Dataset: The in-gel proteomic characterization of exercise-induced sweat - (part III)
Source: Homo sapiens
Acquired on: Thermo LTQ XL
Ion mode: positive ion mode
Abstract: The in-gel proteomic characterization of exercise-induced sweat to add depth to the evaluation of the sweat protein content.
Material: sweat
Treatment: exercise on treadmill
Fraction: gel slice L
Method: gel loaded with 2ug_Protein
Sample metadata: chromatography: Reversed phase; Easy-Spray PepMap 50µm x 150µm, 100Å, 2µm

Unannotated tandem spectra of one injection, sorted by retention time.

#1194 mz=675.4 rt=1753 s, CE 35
314.1 16
390.4 100
427.2 22
443.9 19
472.2 65
484.0 16
503.3 70
511.3 30
528.9 20
529.6 50
561.2 23
622.5 21
629.1 17
631.4 26
634.8 18
639.3 27
643.5 20
655.2 17
656.5 48
657.3 95
658.2 33
665.9 42

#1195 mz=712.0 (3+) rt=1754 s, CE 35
447.2 19
475.9 17
489.0 17
502.6 16
535.7 24
596.9 32
598.1 16
638.4 15
647.5 16
667.0 16
667.8 41
674.7 20
676.4 26
680.4 20
681.2 22
683.2 22
688.7 21
689.8 53
693.3 99
694.2 100
702.6 43
847.6 18

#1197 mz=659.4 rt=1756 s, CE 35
271.2 6
366.3 6
372.1 16
384.4 5
401.4 100
499.4 5
516.4 4
597.5 14
615.5 12
623.4 5
640.9 5
641.5 21

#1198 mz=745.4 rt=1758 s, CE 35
226.1 8
244.2 32
246.2 13
255.6 6
256.2 18
262.1 18
274.2 8
357.4 10
359.2 7
361.2 8
377.1 32
389.2 100
474.4 10
487.9 24
490.2 10
502.3 7
602.1 20
660.6 9
716.5 9
726.8 19
727.8 21
728.6 8

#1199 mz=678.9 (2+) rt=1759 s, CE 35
230.1 25
329.2 29
423.4 13
428.2 22
443.1 12
481.4 13
499.3 21
563.8 22
599.2 15
614.0 13
632.0 14
658.0 19
659.6 16
660.2 38
661.1 71
669.2 23
858.5 100
911.6 12
929.5 87
1028.8 77
1127.7 64
1210.9 15

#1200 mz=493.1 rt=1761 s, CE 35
258.1 16
379.2 9
403.1 13
404.2 24
407.0 8
418.9 9
428.9 9
432.0 19
433.0 16
434.1 12
447.2 11
448.4 9
449.3 12
456.1 14
457.3 13
464.5 11
471.3 9
473.3 9
474.3 79
475.2 100
476.1 21
483.9 15

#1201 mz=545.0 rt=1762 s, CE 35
310.0 13
334.0 21
450.0 8
465.8 9
509.0 100
526.2 10
527.1 16

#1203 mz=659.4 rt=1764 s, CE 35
271.3 6
366.3 6
372.1 18
401.3 100
499.3 5
597.4 13
615.4 11
641.5 22

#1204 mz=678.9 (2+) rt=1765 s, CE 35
230.2 20
329.4 33
428.3 21
442.8 22
499.4 33
564.2 15
599.3 22
620.6 14
632.0 20
642.3 15
657.8 32
658.8 17
659.9 52
660.6 59
661.5 45
662.5 20
669.7 28
858.6 100
929.5 88
1028.8 73
1127.8 97
1210.7 18

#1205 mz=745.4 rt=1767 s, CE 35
244.0 31
246.2 8
256.3 22
262.1 13
273.9 8
330.2 10
357.4 11
377.2 30
389.1 100
474.2 11
487.8 44
488.5 9
490.5 9
602.2 36
631.0 10
660.6 9
699.1 8
723.7 9
726.5 21
727.4 51
728.3 21
736.6 12

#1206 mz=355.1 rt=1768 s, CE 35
267.1 100
284.9 17
337.1 7

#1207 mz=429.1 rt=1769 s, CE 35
319.0 6
341.0 100
358.8 11
410.2 9
411.1 14
412.2 4

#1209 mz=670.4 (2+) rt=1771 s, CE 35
270.1 11
518.3 9
535.9 14
568.7 9
577.5 100
578.1 8
586.4 36
602.1 9
648.7 9
652.3 21
659.6 14
660.9 21
661.5 82
710.2 31
745.6 73
746.3 31
795.3 35
844.5 9
868.8 10
926.3 11
1070.7 88
1171.9 17

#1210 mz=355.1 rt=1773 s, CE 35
267.0 100
284.9 17
337.1 9
339.2 5

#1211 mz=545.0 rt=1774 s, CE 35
310.1 13
334.0 22
450.1 6
466.1 8
485.1 4
509.1 100
526.1 11
527.1 13
528.2 4

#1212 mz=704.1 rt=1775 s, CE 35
234.1 12
260.1 8
332.0 15
334.3 11
443.1 11
469.2 6
493.0 46
495.1 54
515.1 11
527.1 51
543.2 100
569.2 18
595.1 8
597.3 19
645.2 13
659.4 9
681.6 8
683.4 8
685.4 31
686.3 45
687.2 67
694.7 12

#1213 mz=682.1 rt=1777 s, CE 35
454.2 22
471.2 34
489.1 8
507.3 10
525.4 73
568.1 10
593.5 8
599.3 8
619.5 9
621.4 26
637.5 23
645.6 19
646.7 11
647.9 11
650.5 7
659.6 12
662.8 17
663.4 95
664.3 100
665.1 51
672.5 25
673.4 9

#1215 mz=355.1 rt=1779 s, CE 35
267.1 100
285.0 19
337.1 7
339.1 5

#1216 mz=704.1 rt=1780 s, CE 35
234.1 8
260.1 7
332.2 11
334.2 15
443.2 6
468.9 7
493.1 45
495.1 46
527.2 44
543.1 100
569.3 13
590.0 8
597.2 12
643.4 6
645.4 9
659.4 7
667.6 6
683.6 6
685.2 21
686.2 38
687.2 45
694.6 13

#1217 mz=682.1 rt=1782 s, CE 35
453.3 10
454.2 21
471.1 40
525.3 48
599.3 9
619.6 13
621.4 14
622.3 11
636.2 8
637.3 15
638.4 7
645.4 12
646.1 12
647.1 10
648.1 8
651.7 7
659.8 14
663.4 100
664.3 80
665.2 57
672.4 19
673.1 12

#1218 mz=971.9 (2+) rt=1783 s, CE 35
722.4 19
730.4 16
777.3 12
791.5 13
807.7 13
809.5 23
840.0 14
907.8 22
922.5 22
927.0 14
939.1 13
949.2 22
953.2 42
953.9 100
956.3 13
1116.7 14
1134.4 19
1135.6 12
1195.8 15
1203.7 14
1221.5 18
1482.9 16

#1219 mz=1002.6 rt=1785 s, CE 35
729.4 12
746.3 9
764.6 22
767.1 13
782.5 31
796.4 25
800.5 47
814.0 10
814.6 21
877.4 36
878.5 10
887.4 21
895.4 82
896.7 10
913.5 100
929.9 11
957.7 9
966.0 10
966.8 11
980.5 13
983.9 44
984.7 59

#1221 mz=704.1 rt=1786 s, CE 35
234.1 12
259.9 11
332.1 14
334.1 15
443.2 6
469.3 7
493.1 57
495.2 40
515.2 7
527.2 45
543.1 100
544.2 6
569.1 16
597.3 12
615.3 7
645.2 14
659.3 9
683.4 7
685.4 26
686.3 41
687.2 51
694.8 12

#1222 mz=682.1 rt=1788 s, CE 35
446.2 6
447.1 7
454.1 19
471.2 20
507.0 6
525.4 26
526.5 5
568.1 7
599.2 7
619.4 6
621.7 12
637.4 10
645.7 11
647.3 6
650.6 11
659.7 8
662.2 6
663.6 100
664.5 40
665.1 33
667.7 5
672.5 9

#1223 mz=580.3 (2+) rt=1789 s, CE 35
244.2 30
375.2 37
482.3 40
488.4 34
500.4 33
505.9 52
514.8 33
553.4 82
561.8 35
562.6 100
570.8 18
571.5 18
636.4 21
654.4 48
660.5 36
749.6 18
767.6 82
785.6 39
881.6 23
902.5 27
1010.6 45
1028.6 19

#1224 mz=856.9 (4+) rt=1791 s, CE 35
513.5 9
783.5 4
787.8 100
805.5 6
874.7 12
879.1 8
898.2 13
927.2 22
951.0 17
972.0 5
974.6 8
1050.1 13
1054.9 5

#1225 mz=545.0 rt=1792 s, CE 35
310.0 16
334.1 27
450.1 8
466.0 7
467.0 5
499.0 4
509.0 100
525.9 13
527.1 18
528.2 4

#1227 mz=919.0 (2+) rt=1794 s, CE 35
361.3 52
658.1 22
658.7 97
699.4 18
735.5 16
786.5 26
900.4 25
901.1 48
1015.6 37
1102.7 96
1161.6 27
1162.7 18
1173.7 43
1179.6 78
1274.7 27
1361.8 38
1458.8 32
1459.8 24
1476.7 100
1508.9 21
1577.8 17
1690.9 32

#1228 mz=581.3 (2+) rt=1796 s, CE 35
187.2 7
204.1 11
241.1 5
286.3 10
390.2 24
415.3 9
488.3 41
519.4 16
553.5 6
562.4 8
563.2 8
571.5 6
632.5 9
643.4 9
747.6 36
772.4 17
859.4 7
876.5 100
940.3 24
958.5 12
975.6 27
1015.5 6

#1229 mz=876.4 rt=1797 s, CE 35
390.3 10
413.4 6
469.1 4
526.2 6
632.5 38
637.3 4
655.4 7
840.5 5
858.5 100

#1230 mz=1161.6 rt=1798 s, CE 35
355.3 18
390.3 23
454.2 38
519.4 15
583.2 21
632.4 53
643.5 23
698.3 63
712.4 13
747.6 35
754.3 17
772.4 34
811.5 30
841.3 28
859.6 27
876.5 15
940.4 41
1046.6 100
1125.7 16
1142.9 38
1143.7 76
1144.7 68

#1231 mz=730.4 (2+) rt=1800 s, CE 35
390.4 20
414.3 27
485.3 19
495.1 16
584.5 49
632.3 38
645.6 89
674.0 40
711.6 40
712.4 81
713.3 58
721.3 32
747.5 27
828.5 32
858.5 16
876.6 100
877.7 19
975.7 65
1046.7 59
1070.5 29
1161.6 72
1256.7 25

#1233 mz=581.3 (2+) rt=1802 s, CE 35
187.1 7
204.2 10
241.1 5
286.0 12
390.3 21
415.2 6
488.4 32
519.4 15
562.6 11
563.4 9
571.6 6
632.6 8
643.3 11
747.6 32
767.5 5
772.4 15
858.7 5
859.5 6
876.6 100
940.5 20
958.4 12
975.7 24

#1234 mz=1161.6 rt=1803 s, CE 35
355.1 22
390.3 31
454.2 47
519.4 20
632.5 57
643.5 22
698.2 60
712.1 21
747.5 28
754.4 18
772.4 31
811.3 25
841.4 29
859.4 30
876.6 23
940.5 51
975.6 16
1046.6 100
1125.8 23
1142.9 55
1143.7 98
1144.6 79

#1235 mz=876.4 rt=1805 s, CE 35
390.3 10
413.3 9
526.2 5
632.5 40
637.2 4
655.4 7
747.4 5
840.6 5
858.5 100

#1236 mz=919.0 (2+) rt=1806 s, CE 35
361.3 39
658.6 100
659.6 19
699.3 19
786.4 19
900.9 52
901.7 43
1015.6 27
1102.7 79
1103.8 20
1161.6 20
1162.7 17
1173.7 37
1179.6 57
1180.6 18
1274.7 17
1361.8 31
1458.7 25
1459.7 33
1476.8 53
1477.9 27
1690.9 19

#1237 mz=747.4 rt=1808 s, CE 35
303.3 13
358.2 10
389.2 14
390.3 56
397.2 10
412.2 10
418.1 11
427.1 29
445.2 12
498.2 17
501.4 10
512.0 15
519.4 11
526.3 32
627.2 11
632.6 65
711.3 16
724.9 13
728.4 13
729.4 100
730.5 47
737.8 14

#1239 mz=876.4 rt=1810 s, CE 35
390.2 11
413.3 6
526.2 5
632.5 41
637.2 4
655.3 7
673.4 4
840.6 8
858.0 14
858.6 100

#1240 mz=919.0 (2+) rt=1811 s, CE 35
361.3 47
658.5 100
712.0 31
712.7 60
717.4 19
735.4 20
786.0 18
786.7 28
795.8 18
845.0 24
900.8 95
901.8 21
1015.7 27
1102.8 95
1173.7 35
1179.6 68
1274.8 27
1361.9 30
1458.7 31
1459.6 18
1476.7 99
1691.0 28

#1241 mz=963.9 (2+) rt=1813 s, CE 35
447.4 19
706.6 42
730.4 18
791.5 31
792.8 25
793.6 100
906.7 31
942.1 13
944.9 13
945.9 46
946.7 17
1003.5 21
1116.5 53
1134.6 52
1179.7 37
1203.6 14
1221.6 23
1308.8 17
1409.9 12
1448.8 12
1467.0 18
1537.9 14

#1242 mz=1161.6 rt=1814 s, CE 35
355.0 22
390.3 25
454.2 27
583.2 16
632.6 46
643.3 21
698.3 48
750.5 14
754.1 20
772.4 15
841.3 42
858.8 13
859.6 31
922.7 17
940.4 38
997.5 14
1015.5 16
1046.6 79
1125.2 26
1142.7 51
1143.6 100
1144.7 80

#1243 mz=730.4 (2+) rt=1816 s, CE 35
390.3 32
414.4 38
584.5 54
632.5 52
645.7 97
674.1 47
693.8 19
710.3 23
711.4 27
712.3 95
713.3 91
721.3 22
747.6 29
828.5 30
876.5 100
877.5 22
975.6 57
1046.6 55
1070.7 18
1161.6 75
1162.6 21
1257.0 28

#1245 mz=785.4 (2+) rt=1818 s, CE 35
275.2 22
550.3 11
581.6 12
590.4 49
621.4 10
663.5 14
664.1 42
708.5 34
721.1 24
731.4 35
766.8 14
767.5 39
768.2 41
776.6 100
821.6 22
844.4 25
905.5 16
968.6 10
1179.7 66
1180.8 12
1277.5 10
1295.5 22

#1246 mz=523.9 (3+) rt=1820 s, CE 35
258.1 13
339.0 13
373.1 16
380.1 6
409.2 7
410.1 7
425.0 16
442.8 46
463.1 6
464.0 10
477.1 7
488.2 7
504.3 7
505.1 33
506.1 36
507.1 7
512.3 36
514.2 7
541.8 11
590.4 100
591.0 9
663.9 19

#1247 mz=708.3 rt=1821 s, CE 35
276.2 9
319.1 6
388.3 8
404.2 15
434.3 15
472.9 8
497.2 12
498.2 7
531.3 6
562.5 6
580.5 13
599.0 8
601.2 7
617.5 10
643.7 13
672.3 13
673.3 10
674.2 12
687.8 6
690.2 74
691.3 100
698.6 12

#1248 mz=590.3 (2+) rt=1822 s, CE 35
212.1 12
275.2 12
359.2 17
476.2 16
526.9 13
530.0 16
533.5 11
541.9 18
544.0 34
554.0 22
570.2 16
571.4 26
572.1 100
573.0 42
580.8 26
581.8 35
621.4 12
708.5 43
821.6 23
905.5 26
906.4 14
968.6 18

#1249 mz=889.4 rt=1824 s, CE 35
390.3 5
461.3 23
482.1 8
576.4 5
631.6 6
653.9 13
724.4 5
743.4 5
760.7 8
775.0 8
791.1 7
814.8 5
816.1 5
819.2 12
824.6 9
825.6 10
842.8 7
853.2 12
866.5 6
870.8 43
871.5 100
872.4 8

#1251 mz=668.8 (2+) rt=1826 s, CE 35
276.2 15
390.2 15
461.4 23
554.1 19
559.4 12
574.3 25
576.4 64
577.3 22
582.9 100
630.4 13
648.3 21
650.2 29
651.1 23
689.4 37
760.5 57
761.4 14
876.4 12
889.5 66
1000.6 12
1017.7 34
1018.7 17
1164.8 18

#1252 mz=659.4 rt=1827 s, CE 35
366.3 6
371.6 4
372.2 11
384.4 5
401.5 100
499.5 6
597.4 11
615.5 11
623.3 6
640.4 8
641.4 32

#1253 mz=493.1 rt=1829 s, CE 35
209.9 7
258.2 13
327.2 13
376.3 7
377.5 11
402.0 12
403.1 20
404.1 24
405.2 10
432.1 19
433.1 19
446.2 15
447.2 9
449.2 10
457.1 19
465.4 12
472.0 9
473.0 13
474.2 71
475.2 100
476.3 14
483.5 9

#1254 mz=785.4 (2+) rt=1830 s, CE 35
275.2 18
550.2 25
590.6 63
664.2 50
708.4 30
721.1 17
722.2 11
731.3 26
732.5 17
739.0 11
749.6 17
766.2 12
767.5 61
768.3 73
776.4 100
777.1 45
821.6 12
844.4 14
1179.7 40
1180.7 21
1277.4 14
1295.5 16

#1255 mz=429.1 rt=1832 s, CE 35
319.0 7
341.1 100
358.0 5
358.8 7
410.2 9
411.2 12

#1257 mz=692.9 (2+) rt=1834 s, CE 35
423.3 17
522.4 85
547.3 14
629.4 30
637.4 15
674.0 16
675.3 43
676.2 14
684.2 61
708.5 13
821.6 23
845.4 14
846.5 15
863.5 100
864.6 19
962.6 36
984.7 15
1109.7 23
1238.7 37
1239.8 17
1256.7 46
1257.8 13

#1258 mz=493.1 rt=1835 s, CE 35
258.0 18
378.1 10
379.1 10
394.0 16
401.6 8
402.3 15
403.2 17
404.1 28
432.2 22
433.2 13
446.4 14
447.1 20
448.1 8
449.2 13
457.1 15
464.4 12
472.2 11
473.1 14
474.2 67
475.1 100
476.2 27
483.3 13

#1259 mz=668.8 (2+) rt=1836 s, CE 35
390.3 18
461.3 15
554.2 21
559.5 14
574.5 15
576.4 50
582.9 100
622.1 17
631.7 18
648.2 29
649.5 16
650.2 42
651.1 34
652.1 19
689.6 29
760.5 63
761.5 16
889.5 56
1000.5 15
1017.5 31
1018.5 24
1164.8 21

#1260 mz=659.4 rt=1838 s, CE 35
271.3 6
366.4 6
372.1 18
384.4 4
401.3 100
485.3 6
499.4 6
516.4 5
544.9 4
597.5 16
613.2 4
615.4 13
623.0 5
640.4 9
641.4 39
649.6 6
650.6 4

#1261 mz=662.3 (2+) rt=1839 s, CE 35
403.5 9
505.7 17
530.4 21
536.0 8
562.4 65
578.5 17
598.7 11
616.0 8
617.4 47
621.5 8
626.4 8
630.5 100
643.6 22
644.4 17
649.9 9
653.6 9
693.5 12
806.5 13
946.6 12
1010.5 27
1123.6 8
1177.6 18

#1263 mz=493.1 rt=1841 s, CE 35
258.2 22
332.2 10
398.9 13
402.1 22
403.2 21
404.2 29
406.2 11
419.0 10
428.3 10
429.3 9
432.1 17
433.0 15
445.2 11
446.4 18
447.3 24
457.2 16
473.1 11
474.1 65
475.1 100
476.3 11
477.2 13
484.2 17

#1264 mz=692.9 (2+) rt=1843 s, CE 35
423.3 15
522.4 100
578.1 16
629.5 22
655.9 18
660.4 14
674.1 41
675.4 79
683.2 14
684.2 47
708.5 15
821.5 27
846.6 17
863.6 86
864.7 23
962.6 35
984.6 14
1109.6 25
1238.7 36
1239.7 16
1256.8 35
1257.8 27

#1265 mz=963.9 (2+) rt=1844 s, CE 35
631.5 13
706.5 57
730.5 14
775.4 10
792.9 12
793.6 100
794.5 17
906.7 26
945.9 38
946.7 29
1003.6 12
1116.5 36
1117.6 15
1134.5 21
1179.6 34
1203.6 16
1221.5 18
1278.5 11
1308.7 18
1466.7 32
1467.8 19
1537.7 14

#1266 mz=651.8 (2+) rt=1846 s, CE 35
251.1 6
389.3 7
457.8 13
531.5 4
537.0 4
550.8 6
574.0 6
582.9 14
605.2 4
616.2 4
619.9 23
631.0 4
633.2 16
634.2 16
641.9 6
642.9 16
896.7 5
914.5 100
915.7 10
1147.7 7
1164.6 15

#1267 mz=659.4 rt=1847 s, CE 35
366.4 5
372.0 17
384.3 6
401.4 100
499.6 5
516.6 5
573.7 6
597.4 12
613.1 12
615.4 8
623.7 4
639.2 5
640.6 13
641.5 35
642.5 4
649.8 12
650.6 4

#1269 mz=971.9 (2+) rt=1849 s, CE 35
722.5 36
730.4 10
791.5 9
809.5 100
810.5 20
922.7 24
954.3 45
1003.5 12
1035.6 10
1116.5 34
1117.6 9
1134.5 27
1135.6 7
1195.8 23
1196.8 9
1203.6 11
1221.7 10
1324.7 16
1464.9 8
1482.8 26
1483.8 12
1553.8 12
